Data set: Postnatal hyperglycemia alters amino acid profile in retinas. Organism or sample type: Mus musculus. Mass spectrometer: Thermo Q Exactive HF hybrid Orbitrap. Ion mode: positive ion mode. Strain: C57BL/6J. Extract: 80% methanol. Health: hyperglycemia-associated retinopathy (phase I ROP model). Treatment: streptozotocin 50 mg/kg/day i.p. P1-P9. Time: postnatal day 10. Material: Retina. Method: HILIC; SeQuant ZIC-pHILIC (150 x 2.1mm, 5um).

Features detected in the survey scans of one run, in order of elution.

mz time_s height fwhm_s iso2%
286.201 199 1.0e5 8 -
216.134 199 9.1e4 9 -
185.128 199 8.8e4 15 -
174.149 199 7.4e4 22 -
261.120 199 5.4e4 17 -
364.196 199 5.1e4 6 -
186.112 199 4.6e4 37 -
214.154 199 3.9e4 11 -
307.115 201 1.2e5 15 -
330.227 201 1.0e5 14 -
212.038 201 4.4e4 26 -
212.149 202 1.1e5 21 -
150.055 202 5.6e4 10 -
157.170 203 1.1e5 40 -
113.108 203 3.8e4 37 -
235.107 203 3.6e4 20 -
298.346 203 3.5e4 45 -
190.107 205 1.3e5 162 -
152.128 205 1.2e5 16 -
250.051 205 1.2e5 53 -
135.102 205 8.6e4 16 -
236.072 205 4.6e4 78 -
215.978 205 3.1e4 13 -
165.048 206 1.1e5 12 -
143.087 206 4.8e4 14 -
125.071 209 1.6e5 77 -
184.144 209 1.2e5 15 -
142.086 209 1.1e5 20 -
215.070 209 1.1e5 16 -
147.065 209 4.1e4 33 -
105.074 209 3.6e4 64 -
72.081 209 3.3e4 65 -
103.087 210 2.1e5 19 -
219.079 210 8.8e4 45 -
174.112 210 8.0e4 29 -
129.055 210 5.8e4 33 -
101.024 210 3.6e4 32 -
134.071 210 3.4e4 18 -
143.149 211 6.8e4 15 -
152.016 214 1.4e5 12 -
195.058 214 8.2e4 16 -
218.096 215 1.2e5 20 -
224.149 215 6.8e4 55 -
190.053 215 5.2e4 35 -
164.054 215 5.0e4 38 -
176.070 215 4.6e4 17 -
236.091 217 1.8e5 48 -
222.052 217 1.2e5 15 -
207.122 220 4.3e4 58 -
163.062 222 7.1e4 39 -
221.170 222 4.6e4 9 -
170.092 222 3.7e4 26 -
167.994 223 4.0e5 12 6
166.065 223 2.9e5 38 -
146.081 223 1.4e5 16 -
159.059 223 6.6e4 18 -
222.079 223 3.4e4 50 -
176.085 225 1.6e5 19 -
153.066 225 3.2e4 26 -
212.039 226 3.3e4 35 -
221.052 227 3.3e4 31 -
110.060 229 5.1e4 25 -
120.056 231 1.6e5 12 -
151.096 233 3.4e5 23 -
168.123 233 1.6e5 25 -
151.032 235 2.4e5 12 -
81.045 235 6.1e4 42 -
105.049 235 3.5e4 15 -
175.108 237 1.5e5 25 -
221.170 237 4.3e4 11 -
233.914 241 2.0e5 17 -
235.913 241 1.6e5 19 -
130.967 241 9.1e4 27 -
282.110 241 5.2e4 37 -
298.190 241 3.8e4 12 -
103.956 241 3.3e4 35 -
180.102 242 4.3e4 29 -
133.097 244 1.1e5 22 -
127.087 244 8.0e4 27 -
111.056 244 7.5e4 73 -
129.066 244 5.4e4 71 -
144.951 244 3.7e4 20 -
136.062 245 3.8e5 30 -
86.061 245 3.3e5 18 -
178.029 245 1.3e5 34 -
144.065 245 6.9e4 49 -
299.094 245 6.3e4 31 -
237.911 245 3.8e4 17 -
132.965 245 3.6e4 28 -
183.113 245 3.2e4 31 -
131.054 247 7.0e4 7 -
134.081 248 6.6e4 30 -
192.069 249 3.5e5 30 -
131.109 251 1.0e5 18 -
277.118 252 3.6e4 41 -
194.081 253 1.6e5 44 -
114.055 253 8.6e4 16 -
261.189 253 5.9e4 62 -
204.069 253 5.6e4 49 -
132.078 253 5.2e4 12 -
152.070 253 3.9e4 20 -
83.047 253 3.4e4 38 -
70.066 253 3.3e4 24 -
172.108 255 3.3e5 17 -
118.087 255 1.8e5 24 -
72.045 255 1.5e5 16 -
142.097 255 9.4e4 31 -
150.058 255 4.9e4 28 -
258.170 256 5.4e4 30 -
330.948 256 3.8e4 35 -
237.072 256 3.5e4 17 -
79.042 257 1.1e5 5 -
122.678 257 4.5e4 4 -
123.220 258 7.2e4 5 -
89.056 258 4.9e4 14 -
83.075 258 3.4e4 27 -
305.215 258 3.1e4 20 -
89.087 258 3.1e4 10 -
123.039 260 1.5e5 18 -
131.108 260 7.5e4 14 -
243.097 260 7.2e4 34 -
182.129 260 4.2e4 25 -
188.128 260 4.2e4 6 -
100.529 260 3.4e4 21 -
80.050 261 3.9e5 9 -
202.118 261 8.3e4 26 -
211.119 261 5.5e4 28 -
143.081 261 4.3e4 12 -
91.030 261 4.3e4 17 -
83.075 261 3.1e4 57 -
96.045 262 3.0e5 22 -
124.084 262 1.8e5 8 -
287.061 262 1.5e5 27 -
227.175 262 6.4e4 30 -
226.191 262 4.9e4 20 -
353.425 262 4.7e4 20 -
461.617 262 4.4e4 21 -
628.311 262 3.9e4 16 -
157.077 262 3.7e4 22 -
81.018 262 3.2e4 14 -
206.067 262 3.1e4 21 -
79.042 264 1.8e5 10 -
105.043 264 1.0e5 83 -
128.071 264 5.0e4 25 -
904.774 264 5.0e4 14 -
279.250 264 4.2e4 19 -
78.034 264 3.4e4 20 -
78.267 264 3.4e4 18 -
115.404 264 3.2e4 17 -
192.068 265 1.9e5 18 -
304.211 265 1.6e5 63 -
122.679 265 1.0e5 13 -
265.079 265 9.8e4 26 -
123.434 265 9.7e4 16 -
222.790 265 8.6e4 12 -
81.053 265 4.6e4 17 -
160.108 265 3.3e4 13 -
280.274 265 3.2e4 19 -
122.680 266 9.0e4 10 -
123.431 266 8.8e4 16 -
154.086 266 5.3e4 17 -
228.001 266 4.9e4 17 -
186.935 266 4.1e4 19 -
100.530 266 3.4e4 11 -
88.356 266 3.1e4 19 -
119.973 266 3.1e4 12 -
226.003 268 5.1e4 23 -
628.323 268 3.4e4 19 -
226.194 268 3.1e4 10 -
120.064 269 6.4e4 22 -
476.167 269 5.2e4 22 -
218.154 269 4.6e4 74 -
904.766 269 4.4e4 21 -
175.047 270 1.4e5 16 -
105.045 270 6.0e4 21 -
327.053 270 3.6e4 26 -
136.039 271 8.1e4 15 -
177.066 271 5.3e4 22 -
123.155 273 1.3e5 12 -
97.040 273 1.1e5 18 -
102.055 273 9.6e4 31 -
123.150 274 6.1e4 5 -
154.097 274 5.8e4 26 -
419.315 274 5.0e4 72 -
127.050 275 2.2e5 34 -
154.050 275 8.8e4 22 -
230.150 275 5.7e4 25 -
172.097 277 9.4e4 25 -
157.133 277 5.6e4 22 -
123.434 277 5.5e4 6 -
167.093 277 5.4e4 31 -
240.142 277 4.1e4 140 -
275.105 277 3.2e4 10 -
130.086 278 2.7e5 27 -
302.196 278 1.6e5 44 -
120.066 278 1.4e5 20 -
732.553 278 3.3e4 6 -
124.087 279 1.5e5 13 -
86.061 279 1.5e5 42 -
282.119 279 6.9e4 25 -
150.058 280 1.4e5 25 -
114.055 280 3.5e4 21 -
138.055 282 4.0e4 46 -
143.154 282 3.1e4 42 -
69.045 283 1.9e5 15 -
102.038 284 3.8e4 21 -
205.064 286 1.9e5 24 -
206.048 286 6.6e4 54 -
161.092 286 5.7e4 23 -
223.107 286 5.7e4 32 -
144.927 286 5.4e4 124 -
109.076 286 4.7e4 33 -
85.011 286 4.1e4 21 -
246.239 286 3.3e4 18 -
388.936 287 3.7e4 46 -
187.096 288 3.4e4 40 -
176.037 290 2.4e5 27 -
159.014 290 8.9e4 15 -
188.128 290 4.4e4 34 -
123.081 290 4.2e4 5 -
131.016 290 3.9e4 21 -
180.044 291 1.0e5 31 -
170.117 291 4.7e4 42 -
115.051 293 7.2e4 16 -
283.074 293 3.7e4 27 -
344.928 294 8.0e4 59 -
148.097 294 7.1e4 20 -
263.139 294 3.7e4 40 -
203.139 294 3.7e4 42 -
73.077 297 2.8e5 4 -
98.072 297 2.2e5 4 -
101.071 297 1.2e5 5 -
112.087 297 1.2e5 7 -
84.056 297 9.3e4 5 -
170.092 297 8.4e4 24 -
140.082 297 8.3e4 5 -
123.080 297 7.6e4 5 -
110.072 297 6.5e4 29 -
128.082 297 4.6e4 5 -
193.108 297 3.8e4 19 -
103.087 297 3.7e4 7 -
156.077 297 3.5e4 58 -
136.087 297 3.1e4 5 -
117.066 297 3.1e4 5 -
122.072 297 3.1e4 22 -
124.087 298 2.5e5 116 -
87.056 298 6.1e4 18 -
179.103 298 4.1e4 26 -
168.946 301 1.0e5 63 -
212.033 301 3.4e4 56 -
386.938 302 7.4e4 50 -
256.059 302 6.3e4 179 -
267.958 302 5.2e4 49 -
151.061 305 1.8e5 19 -
265.960 305 1.2e5 53 -
230.060 306 2.1e5 22 5
139.050 306 1.9e5 26 -
234.133 306 1.2e5 35 -
346.926 306 3.8e4 52 -
121.040 308 9.1e4 22 -
303.145 308 3.2e4 32 -
134.081 309 1.3e5 20 -
106.087 309 4.2e4 24 -
150.034 312 5.9e4 26 -
244.154 312 4.6e4 34 -
146.027 315 2.6e5 25 -
204.123 315 5.6e4 31 -
273.045 316 1.1e5 20 -
218.084 316 7.9e4 27 -
192.069 316 5.6e4 33 -
154.061 316 4.1e4 30 -
308.085 316 3.7e4 24 -
117.055 316 3.3e4 21 -
236.095 316 3.1e4 39 -
113.035 318 2.3e5 27 -
102.055 318 1.1e5 19 -
286.103 318 7.3e4 24 -
251.063 318 6.2e4 21 -
229.082 318 5.1e4 20 -
462.151 318 4.1e4 18 -
99.045 318 3.3e4 23 -
150.055 319 5.2e4 20 -
168.065 323 2.1e5 17 -
124.040 323 5.6e4 24 -
160.133 324 1.5e5 23 -
328.093 324 1.1e5 22 -
241.104 324 7.9e4 24 -
211.996 326 2.9e5 19 -
229.155 326 2.6e5 33 -
183.101 326 1.4e5 30 -
113.071 326 1.1e5 18 -
219.080 326 6.5e4 28 -
206.081 326 5.9e4 22 -
114.128 326 3.7e4 25 -
204.032 326 3.2e4 27 -
73.077 327 3.2e5 6 -
98.072 327 2.3e5 6 -
124.059 327 1.4e5 6 -
101.071 327 1.0e5 6 -
232.217 327 7.9e4 10 -
75.056 327 6.9e4 15 -
131.082 327 5.8e4 6 -
140.082 327 5.7e4 6 -
89.072 327 5.3e4 6 -
87.056 327 4.3e4 6 -
212.150 327 3.6e4 10 -
85.077 327 3.3e4 9 -
401.003 329 5.0e4 15 -
189.123 330 6.2e4 34 -
240.102 330 5.7e4 26 -
116.071 332 1.7e5 58 -
254.102 332 1.3e5 22 -
269.160 332 1.1e5 30 -
251.988 332 1.1e5 19 -
283.103 332 1.1e5 23 -
294.254 332 8.0e4 48 -
379.021 332 5.2e4 14 -
209.102 332 3.7e4 26 -
133.061 332 3.5e4 29 -
317.960 332 3.2e4 21 -
306.111 333 2.6e5 29 5
185.110 333 8.6e4 7 -
253.022 333 6.9e4 13 -
85.029 333 4.4e4 23 -
423.084 333 3.4e4 22 -
137.065 334 1.4e5 7 -
242.222 334 8.7e4 63 -
156.998 334 6.5e4 16 -
224.091 336 3.4e5 24 -
268.180 336 2.6e5 8 -
173.081 336 4.9e4 30 -
236.091 337 9.5e4 22 -
252.243 337 7.3e4 29 -
136.076 337 6.3e4 22 -
312.130 337 5.5e4 22 -
170.081 338 9.8e4 23 -
119.035 339 7.6e4 8 -
128.071 339 5.8e4 95 -
150.077 339 4.8e4 19 -
225.095 339 4.3e4 21 -
182.081 339 3.7e4 29 -
296.051 339 3.6e4 16 -
117.066 341 1.1e5 19 -
232.219 341 9.7e4 21 -
222.789 341 4.3e4 16 -
256.165 341 4.2e4 84 -
234.158 342 6.7e4 22 -
268.053 342 4.4e4 13 -
268.340 343 2.2e5 5 -
100.040 343 8.8e4 19 -
232.089 343 8.4e4 9 -
268.345 343 5.8e4 23 -
234.917 343 5.6e4 20 -
83.047 343 3.6e4 39 -
150.112 345 1.9e5 11 -
267.943 345 1.3e5 7 -
136.090 345 1.3e5 9 -
136.033 345 1.2e5 7 -
276.107 345 9.1e4 73 -
160.062 345 7.9e4 24 -
268.161 345 5.0e4 24 -
177.088 345 4.7e4 37 -
212.150 345 4.5e4 52 -
268.042 345 3.5e4 8 -
83.074 345 3.4e4 21 -
132.965 345 3.4e4 51 -
261.144 345 3.3e4 11 -
294.100 346 3.1e5 25 -
137.059 346 1.8e5 11 -
269.024 346 1.4e5 5 -
267.786 346 8.0e4 19 -
194.084 346 7.3e4 16 -
269.322 346 6.8e4 11 -
104.107 346 6.7e4 15 -
274.139 346 4.9e4 27 -
237.090 346 4.7e4 18 -
268.407 346 4.1e4 17 -
267.864 348 2.4e5 14 -
371.081 348 1.4e5 33 -
266.893 348 6.6e4 21 -
67.151 348 6.5e4 14 -
291.088 348 6.5e4 25 -
178.072 348 6.1e4 14 -
269.314 348 5.8e4 19 -
219.134 348 5.6e4 36 -
182.060 348 5.6e4 23 -
730.267 348 5.4e4 14 -
230.084 348 3.8e4 15 -
198.123 348 3.7e4 129 -
119.035 349 1.2e5 21 -
293.103 349 8.3e4 24 -
268.419 349 7.3e4 16 -
266.901 349 6.0e4 19 -
244.190 349 5.3e4 16 -
267.798 349 4.8e4 21 -
226.227 349 4.7e4 28 -
100.022 349 4.6e4 12 -
346.081 349 4.6e4 22 -
450.055 349 4.4e4 25 -
472.036 349 3.7e4 17 -
